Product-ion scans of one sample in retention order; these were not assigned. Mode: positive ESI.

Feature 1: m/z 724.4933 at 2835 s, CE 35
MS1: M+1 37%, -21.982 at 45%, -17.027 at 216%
611.0806  100, 626.5927  96, 706.6428  91, 329.1620  87, 471.0602  43, 707.3570  42, 638.1575  39, 467.4874  38,
638.8552  38, 256.2817  30

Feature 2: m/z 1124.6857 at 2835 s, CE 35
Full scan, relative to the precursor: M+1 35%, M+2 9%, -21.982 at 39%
1066.6025  100, 1065.6541  75, 1106.7056  27, 1105.7119  18, 995.6960  7, 994.5808  6, 1096.6450  5, 1038.6182  4,
1037.6506  3, 1095.5884  3

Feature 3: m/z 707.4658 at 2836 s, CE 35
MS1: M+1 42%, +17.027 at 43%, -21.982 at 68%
595.5171  100, 613.5770  9, 609.4808  2

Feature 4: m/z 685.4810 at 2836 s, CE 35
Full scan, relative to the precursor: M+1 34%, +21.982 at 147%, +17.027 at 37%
573.3380  100, 667.2546  91, 593.4271  40, 653.1404  30, 605.4168  27, 666.2056  25, 587.4649  24, 446.4136  24,
569.3384  23, 649.7718  20

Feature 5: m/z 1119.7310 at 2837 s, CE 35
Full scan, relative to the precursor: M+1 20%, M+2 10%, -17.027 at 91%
1091.5625  100, 1075.7817  94, 1092.6014  67, 1089.6256  53, 930.7865  50, 910.6200  44, 1008.5831  40, 606.4513  36,
978.6135  27, 1000.9672  27

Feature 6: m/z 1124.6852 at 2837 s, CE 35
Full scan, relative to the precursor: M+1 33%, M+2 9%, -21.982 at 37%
1066.6313  100, 1065.6522  75, 1106.7191  26, 1105.6514  16, 995.5549  8, 994.5564  5, 1096.6260  4, 1038.6221  4,
1037.6306  3, 1095.6000  2

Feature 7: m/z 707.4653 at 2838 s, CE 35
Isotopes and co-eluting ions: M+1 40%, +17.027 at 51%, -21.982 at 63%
595.4424  100, 613.5235  4, 689.5279  4, 521.4960  2, 539.3684  2

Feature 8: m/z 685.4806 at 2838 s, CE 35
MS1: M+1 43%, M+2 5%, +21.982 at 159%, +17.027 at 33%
587.4501  100, 573.3671  94, 626.3548  44, 653.3552  29, 667.9340  29, 499.4338  26, 473.0527  22, 621.0168  21,
670.1425  17, 635.0998  17

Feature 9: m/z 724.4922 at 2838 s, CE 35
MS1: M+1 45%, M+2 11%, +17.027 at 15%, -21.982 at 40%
706.3704  100, 584.7260  64, 612.2363  51, 485.4796  40, 705.2283  34, 332.2461  27, 618.2260  23, 693.4026  23,
299.3514  22, 654.5840  20

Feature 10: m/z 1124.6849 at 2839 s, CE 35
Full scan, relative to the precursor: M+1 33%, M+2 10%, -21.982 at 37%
1066.6335  100, 1065.6490  84, 1106.6665  25, 1105.6819  21, 995.7151  7, 994.6066  6, 1038.7700  5, 1096.7319  4,
1095.5566  3, 1037.6532  2

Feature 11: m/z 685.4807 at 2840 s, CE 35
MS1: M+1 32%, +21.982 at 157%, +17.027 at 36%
667.4692  100, 587.7279  63, 653.4495  56, 365.0671  42, 625.1705  36, 573.3467  30, 626.9345  29, 605.7922  23,
621.3420  23, 402.4839  22

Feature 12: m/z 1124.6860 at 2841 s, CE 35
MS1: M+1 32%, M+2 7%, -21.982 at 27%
1066.6569  100, 1065.6938  58, 1106.6628  26, 1105.6488  12, 995.6127  7, 994.6204  5, 1038.6589  5, 1096.6309  4,
1095.5858  3, 864.5798  2

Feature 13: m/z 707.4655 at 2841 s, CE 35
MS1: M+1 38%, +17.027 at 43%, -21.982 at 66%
595.5140  100, 613.4540  6, 577.5000  3, 675.5910  3, 521.3981  2, 503.4401  2

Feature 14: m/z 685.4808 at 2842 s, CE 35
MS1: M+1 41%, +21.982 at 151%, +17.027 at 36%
625.3458  100, 667.8223  84, 653.4424  65, 621.6176  60, 666.6817  56, 524.1337  49, 587.5819  45, 669.7457  43,
473.3194  43, 573.4970  43

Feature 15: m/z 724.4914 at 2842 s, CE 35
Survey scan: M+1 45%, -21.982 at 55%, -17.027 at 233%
706.1397  100, 706.9517  94, 413.1844  89, 612.5252  74, 593.1125  64, 708.6693  54, 307.3653  52, 352.0170  49,
541.2840  48, 542.6089  47

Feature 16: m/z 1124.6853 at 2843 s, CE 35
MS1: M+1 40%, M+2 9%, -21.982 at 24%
1065.6963  100, 1066.6433  85, 1105.6890  23, 1106.6602  22, 994.5575  7, 995.6272  6, 1095.6720  4, 1037.6658  3,
1096.7155  3, 1038.6240  3

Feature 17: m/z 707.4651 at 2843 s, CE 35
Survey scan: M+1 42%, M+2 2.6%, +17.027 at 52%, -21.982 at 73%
595.5458  100, 613.5908  9, 577.3538  4, 521.4098  4, 689.5403  4

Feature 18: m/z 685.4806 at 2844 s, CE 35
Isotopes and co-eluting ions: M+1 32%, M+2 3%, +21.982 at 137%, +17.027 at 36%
643.2682  100, 653.2308  98, 573.1202  97, 592.9034  89, 621.3216  87, 667.1970  76, 573.7410  71, 625.1520  69,
587.5397  68, 648.4495  55

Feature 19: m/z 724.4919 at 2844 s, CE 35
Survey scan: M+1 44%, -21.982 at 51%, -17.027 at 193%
706.1662  100, 691.9905  43, 612.4903  40, 680.1691  39, 523.6917  36, 626.2240  29, 469.4760  28, 688.8773  21,
474.9933  20, 529.3975  19

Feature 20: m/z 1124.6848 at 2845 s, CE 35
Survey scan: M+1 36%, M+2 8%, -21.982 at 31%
1066.6716  100, 1065.6650  94, 1106.7068  26, 1105.6318  21, 995.6217  7, 994.6338  7, 1038.6426  4, 1096.6357  4,
1037.6588  3, 1095.6887  3

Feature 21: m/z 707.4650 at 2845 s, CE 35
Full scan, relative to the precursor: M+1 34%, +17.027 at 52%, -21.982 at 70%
595.4410  100, 613.4313  13, 609.5145  4, 689.5485  4, 521.4150  4, 577.3681  4, 483.4008  3, 369.4540  3,
549.7587  3, 501.7541  2

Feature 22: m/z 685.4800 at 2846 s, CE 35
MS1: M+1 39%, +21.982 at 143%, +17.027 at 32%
653.1567  100, 625.2875  82, 593.5576  62, 587.4155  56, 668.2595  48, 666.6371  40, 599.5122  34, 486.5391  32,
573.5484  32, 415.3938  29

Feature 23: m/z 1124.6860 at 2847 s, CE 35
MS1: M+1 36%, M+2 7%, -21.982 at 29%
1065.6689  100, 1066.6322  99, 1106.6567  24, 1105.7073  21, 995.5814  9, 994.5723  7, 1038.7784  5, 1095.7118  4,
1037.6332  3, 1096.6558  3

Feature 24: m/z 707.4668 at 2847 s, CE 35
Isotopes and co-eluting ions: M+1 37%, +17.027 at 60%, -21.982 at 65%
595.4389  100, 613.5588  5, 577.5116  4, 689.3579  3, 539.3344  2, 675.5740  2, 609.3481  2

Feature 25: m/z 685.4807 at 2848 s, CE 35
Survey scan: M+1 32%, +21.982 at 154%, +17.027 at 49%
587.3544  100, 667.3839  67, 429.2860  57, 626.1028  50, 573.5593  49, 313.1373  47, 623.6682  44, 643.3378  44,
641.1107  42, 559.7039  37

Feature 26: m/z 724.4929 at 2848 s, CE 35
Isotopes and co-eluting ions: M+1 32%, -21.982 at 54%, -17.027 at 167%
706.3267  100, 707.1982  52, 611.4627  46, 512.7753  38, 317.3220  37, 392.2567  34, 468.2834  33, 515.3295  31,
367.0759  27, 520.6870  27

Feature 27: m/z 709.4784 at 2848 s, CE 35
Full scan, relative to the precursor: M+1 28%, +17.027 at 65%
597.6078  100, 691.3763  29, 596.8637  29, 677.4779  14, 595.8619  10, 573.5430  9, 611.3915  8, 498.9900  8,
583.9315  6, 429.3024  6

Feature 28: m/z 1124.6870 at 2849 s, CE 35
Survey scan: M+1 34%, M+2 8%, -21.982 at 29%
1066.6440  100, 1065.6885  88, 1106.6731  25, 1105.6869  19, 995.6034  7, 994.5513  7, 1038.6515  5, 1096.6357  3,
1095.6847  3, 1037.6643  2

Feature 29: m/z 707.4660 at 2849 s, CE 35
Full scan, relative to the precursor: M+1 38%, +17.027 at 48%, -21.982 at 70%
595.5656  100, 613.5258  6, 521.6061  4, 609.5334  4, 577.5174  3, 573.4155  2, 675.5128  2

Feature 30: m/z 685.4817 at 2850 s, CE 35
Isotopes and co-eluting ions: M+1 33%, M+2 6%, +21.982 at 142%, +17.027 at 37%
587.5012  100, 573.4515  99, 667.7440  78, 627.5021  71, 625.3569  66, 572.0450  57, 509.5487  53, 501.1422  42,
593.2188  42, 605.5148  41

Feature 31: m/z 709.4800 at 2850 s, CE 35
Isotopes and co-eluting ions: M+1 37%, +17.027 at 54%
597.3223  100, 691.4086  19, 611.4976  9, 595.3269  9, 397.2596  7, 638.1439  5, 639.4767  4, 598.0564  4,
541.4385  4, 499.3076  4

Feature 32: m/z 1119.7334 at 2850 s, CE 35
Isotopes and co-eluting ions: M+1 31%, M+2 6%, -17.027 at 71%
1091.5936  100, 910.4116  62, 1008.4380  57, 1092.8478  47, 1076.5900  35, 1089.6666  31, 948.8026  21, 1009.9136  21,
833.6141  20, 1075.7559  20

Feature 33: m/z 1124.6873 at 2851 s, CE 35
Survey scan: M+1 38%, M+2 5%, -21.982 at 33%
1066.6437  100, 1065.6959  81, 1106.6237  25, 1105.6641  19, 994.5133  6, 995.5649  6, 1038.7273  4, 1096.6350  3,
1095.6420  3, 1037.5820  3

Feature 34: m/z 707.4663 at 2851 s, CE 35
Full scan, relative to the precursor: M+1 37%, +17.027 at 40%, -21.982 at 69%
595.4705  100, 689.2961  7, 609.2958  6, 573.4379  4, 577.5356  4, 539.5945  3, 513.5099  2, 469.1995  2,
301.1806  2, 611.3954  2

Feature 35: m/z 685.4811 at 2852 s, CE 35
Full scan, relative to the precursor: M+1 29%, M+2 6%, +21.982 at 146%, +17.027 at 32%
667.3251  100, 625.4675  69, 608.3672  57, 626.6629  53, 653.1158  51, 657.5440  42, 422.2166  40, 333.2618  32,
655.3129  31, 605.4865  28

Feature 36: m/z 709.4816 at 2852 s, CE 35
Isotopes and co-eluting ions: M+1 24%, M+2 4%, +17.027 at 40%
597.3714  100, 611.4344  4, 691.2908  4

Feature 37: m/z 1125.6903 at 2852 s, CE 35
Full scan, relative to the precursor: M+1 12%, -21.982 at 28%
1066.5945  100, 1067.6511  78, 1106.6616  23, 1107.7283  21, 995.6495  7, 996.6528  5, 1096.5526  4, 1097.6406  4,
1039.6924  3, 1038.7280  3

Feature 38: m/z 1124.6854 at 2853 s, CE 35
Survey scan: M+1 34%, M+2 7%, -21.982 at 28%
1066.6658  100, 1065.6687  86, 1106.6006  27, 1105.6333  19, 994.5957  7, 995.6481  6, 1038.7876  4, 1096.7166  3,
1037.7240  3, 1095.6248  3

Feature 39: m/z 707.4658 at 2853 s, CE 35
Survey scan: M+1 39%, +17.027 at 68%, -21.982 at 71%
595.4769  100, 613.5905  10, 577.6017  7, 539.6323  6, 689.3845  6, 609.5681  6, 521.4067  3, 661.1622  2,
671.4774  2

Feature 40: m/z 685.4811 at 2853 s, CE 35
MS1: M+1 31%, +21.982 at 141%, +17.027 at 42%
666.8846  100, 653.3265  86, 625.3622  84, 670.2570  64, 573.4976  59, 429.3613  58, 447.1353  37, 587.5565  35,
594.1872  34, 642.2021  34

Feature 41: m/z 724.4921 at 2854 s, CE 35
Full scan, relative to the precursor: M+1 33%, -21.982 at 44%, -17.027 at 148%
612.2789  100, 467.9122  45, 636.4169  40, 559.4520  38, 706.4033  35, 396.4680  33, 683.6353  32, 610.4213  29,
705.4249  27, 362.3021  26

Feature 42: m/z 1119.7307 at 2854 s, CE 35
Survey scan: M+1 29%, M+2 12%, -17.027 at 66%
1091.5117  100, 1092.6438  79, 994.6824  73, 962.8838  66, 1008.4385  63, 1075.5717  62, 1009.5779  42, 864.3722  31,
736.7256  29, 948.5431  23

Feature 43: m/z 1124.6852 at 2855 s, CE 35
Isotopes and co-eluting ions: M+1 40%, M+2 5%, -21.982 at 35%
1066.6525  100, 1065.6523  89, 1106.6753  26, 1105.6533  20, 994.5229  8, 995.6616  7, 1037.6652  4, 1096.6973  4,
1095.6730  3, 1038.6858  3

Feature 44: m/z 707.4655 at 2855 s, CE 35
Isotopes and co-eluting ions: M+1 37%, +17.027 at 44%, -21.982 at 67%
595.4465  100, 613.4537  8, 689.3693  5, 521.5048  2

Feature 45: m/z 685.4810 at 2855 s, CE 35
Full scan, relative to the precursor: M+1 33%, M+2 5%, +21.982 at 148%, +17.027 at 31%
625.2596  100, 653.4703  60, 667.4680  55, 573.6537  48, 587.6318  45, 666.7420  44, 643.2614  37, 657.4184  36,
331.0995  36, 373.0254  32

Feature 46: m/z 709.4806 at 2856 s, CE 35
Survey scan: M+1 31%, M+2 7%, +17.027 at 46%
597.5732  100, 596.6988  30, 611.5145  13, 691.3616  9, 500.4537  7, 352.3864  5, 523.4680  5, 395.4512  5,
595.4957  4, 510.3828  4

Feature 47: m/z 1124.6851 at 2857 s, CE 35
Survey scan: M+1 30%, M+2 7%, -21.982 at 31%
1066.6238  100, 1065.6973  95, 1106.6656  30, 1105.7120  21, 995.6011  7, 994.5698  7, 1096.7478  4, 1095.6627  4,
1038.6315  4, 1037.5820  2

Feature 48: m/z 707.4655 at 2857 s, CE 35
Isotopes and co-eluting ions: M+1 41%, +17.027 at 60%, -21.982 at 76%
595.4644  100, 613.4526  7, 609.3181  3, 577.6309  3, 539.3853  3

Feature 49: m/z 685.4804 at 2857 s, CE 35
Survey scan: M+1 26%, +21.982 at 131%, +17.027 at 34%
653.2550  100, 573.2692  72, 625.4631  64, 512.2396  59, 592.9805  59, 591.5141  57, 599.7703  47, 594.1865  42,
667.0634  41, 549.4116  40

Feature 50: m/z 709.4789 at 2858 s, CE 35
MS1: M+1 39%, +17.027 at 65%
597.4683  100, 596.7851  19, 595.5914  7, 691.6108  4, 505.6920  4, 690.6477  3, 611.2043  3, 523.4874  3,
397.4065  2

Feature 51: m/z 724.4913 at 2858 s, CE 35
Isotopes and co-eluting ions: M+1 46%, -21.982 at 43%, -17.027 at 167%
612.5962  100, 695.5041  47, 707.2364  43, 366.3438  38, 626.7070  36, 486.1547  29, 560.5075  28, 362.2884  27,
472.1973  26, 515.2504  24

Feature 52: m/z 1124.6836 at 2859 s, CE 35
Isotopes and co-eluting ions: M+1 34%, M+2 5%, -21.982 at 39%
1065.6637  100, 1066.6521  87, 1105.6674  23, 1106.6617  22, 994.5908  8, 995.5681  6, 1037.6288  4, 1038.6929  4,
1095.6874  4, 1096.6652  3

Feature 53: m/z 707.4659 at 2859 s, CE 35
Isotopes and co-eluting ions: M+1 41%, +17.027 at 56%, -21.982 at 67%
595.5108  100, 613.4271  6, 609.4473  4, 689.5403  3, 521.5229  3, 577.7216  2, 675.6024  2, 539.6968  2

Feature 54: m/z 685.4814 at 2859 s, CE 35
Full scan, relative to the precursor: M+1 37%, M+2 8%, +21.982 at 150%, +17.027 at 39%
653.2654  100, 573.5353  48, 625.5527  44, 570.2858  29, 667.4141  25, 643.2311  22, 579.2156  22, 627.5952  21,
594.4415  21, 569.5289  19

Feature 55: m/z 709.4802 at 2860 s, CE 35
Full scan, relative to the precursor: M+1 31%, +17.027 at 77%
597.4783  100, 596.8442  13, 611.4191  4, 595.4356  3, 691.5452  3, 523.6174  2, 561.6231  2

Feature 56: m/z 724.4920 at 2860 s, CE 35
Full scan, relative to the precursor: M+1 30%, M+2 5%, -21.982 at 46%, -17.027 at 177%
574.8149  100, 612.4289  94, 626.3870  82, 706.7189  79, 590.2294  67, 524.2556  67, 549.6310  58, 639.6990  55,
525.1865  44, 268.0119  41

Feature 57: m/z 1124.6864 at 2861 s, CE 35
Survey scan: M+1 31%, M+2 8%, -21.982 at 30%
1066.6556  100, 1065.7029  71, 1106.6304  26, 1105.6416  15, 995.5940  7, 994.6583  5, 1038.6429  4, 1095.6636  3,
1096.6698  3, 864.6029  2

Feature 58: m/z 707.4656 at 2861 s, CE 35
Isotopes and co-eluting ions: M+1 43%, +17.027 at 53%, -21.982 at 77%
595.5181  100, 613.4319  3, 689.4827  3, 521.5214  3, 577.4799  3

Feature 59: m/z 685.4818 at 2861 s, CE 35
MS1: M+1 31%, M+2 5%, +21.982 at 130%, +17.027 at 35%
625.0468  100, 666.6550  94, 643.2681  76, 573.5118  72, 485.1955  60, 594.4142  54, 605.9288  49, 473.0630  48,
598.3621  48, 657.3325  47

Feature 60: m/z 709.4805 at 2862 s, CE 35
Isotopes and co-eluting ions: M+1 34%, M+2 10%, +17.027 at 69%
597.4889  100, 596.3353  13, 611.5613  5, 691.1655  3, 523.6622  2, 411.2093  2, 430.3621  2

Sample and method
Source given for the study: Brassica oleracea var. capitata
Instrument: LTQ-FT (Thermo Fisher Scientific)
This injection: cultivar: Kinkei201gou; tissue: leaf; organism: Brassica oleracea var. capitata
Study: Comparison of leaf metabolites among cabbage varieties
